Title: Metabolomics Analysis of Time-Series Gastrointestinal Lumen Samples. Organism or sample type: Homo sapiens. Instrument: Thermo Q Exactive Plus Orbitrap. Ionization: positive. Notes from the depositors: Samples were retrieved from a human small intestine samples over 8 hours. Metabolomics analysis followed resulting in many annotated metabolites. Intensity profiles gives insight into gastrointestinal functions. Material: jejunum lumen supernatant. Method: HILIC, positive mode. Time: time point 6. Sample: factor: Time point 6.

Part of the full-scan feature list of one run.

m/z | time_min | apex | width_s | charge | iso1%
209.1546 | 6.06 | 1.6e5 | 3 | - | -
102.1280 | 6.07 | 9.2e5 | 4 | - | -
88.1123 | 6.07 | 8.8e5 | 9 | - | -
430.2963 | 6.07 | 6.3e5 | 3 | 1 | 32
528.2641 | 6.07 | 4.9e5 | 2 | 1 | 33
147.0768 | 6.07 | 4.6e5 | 3 | - | -
113.0712 | 6.07 | 4.5e5 | 3 | - | -
309.1567 | 6.07 | 3.6e5 | 3 | 1 | 10
133.0802 | 6.07 | 1.8e5 | 3 | - | -
304.1876 | 6.07 | 1.8e5 | 3 | - | -
265.1191 | 6.08 | 1.9e6 | 3 | 1 | 15
310.1770 | 6.08 | 7.7e5 | 3 | 1 | 15
287.1011 | 6.08 | 3.4e5 | 3 | 1 | 23
323.1723 | 6.08 | 2.6e5 | 3 | - | -
60.0448 | 6.09 | 9.1e5 | 14 | - | -
111.0920 | 6.09 | 5.6e5 | 5 | - | -
101.0793 | 6.09 | 4.8e5 | 11 | - | -
84.0810 | 6.10 | 3.3e5 | 12 | - | -
77.0387 | 6.11 | 1.7e6 | 4 | - | -
277.0926 | 6.11 | 3.0e5 | 4 | - | -
497.1434 | 6.11 | 1.7e5 | 3 | - | -
214.0321 | 6.11 | 6.1e5 | 5 | 1 | 12
214.0746 | 6.11 | 5.0e5 | 7 | - | -
492.1877 | 6.11 | 3.7e5 | 4 | 1 | 31
322.1506 | 6.11 | 3.2e5 | 4 | - | -
235.1196 | 6.13 | 4.0e5 | 3 | - | -
408.1876 | 6.14 | 4.0e5 | 3 | - | -
413.1430 | 6.14 | 4.0e5 | 3 | 1 | 18
112.0508 | 6.14 | 3.2e5 | 3 | - | -
484.2920 | 6.14 | 2.4e5 | 2 | - | -
488.2997 | 6.14 | 2.2e5 | 3 | - | -
198.1900 | 6.14 | 1.9e5 | 4 | - | -
211.0975 | 6.14 | 1.8e5 | 3 | - | -
436.2187 | 6.14 | 4.3e5 | 3 | 1 | 27
547.3431 | 6.15 | 5.3e5 | 2 | 1 | 43
530.3162 | 6.15 | 2.6e5 | 2 | - | -
511.3759 | 6.15 | 2.0e5 | 3 | - | -
512.3051 | 6.15 | 1.7e5 | 2 | - | -
77.0386 | 6.16 | 1.6e6 | 2 | - | -
546.3302 | 6.16 | 3.2e5 | 3 | - | -
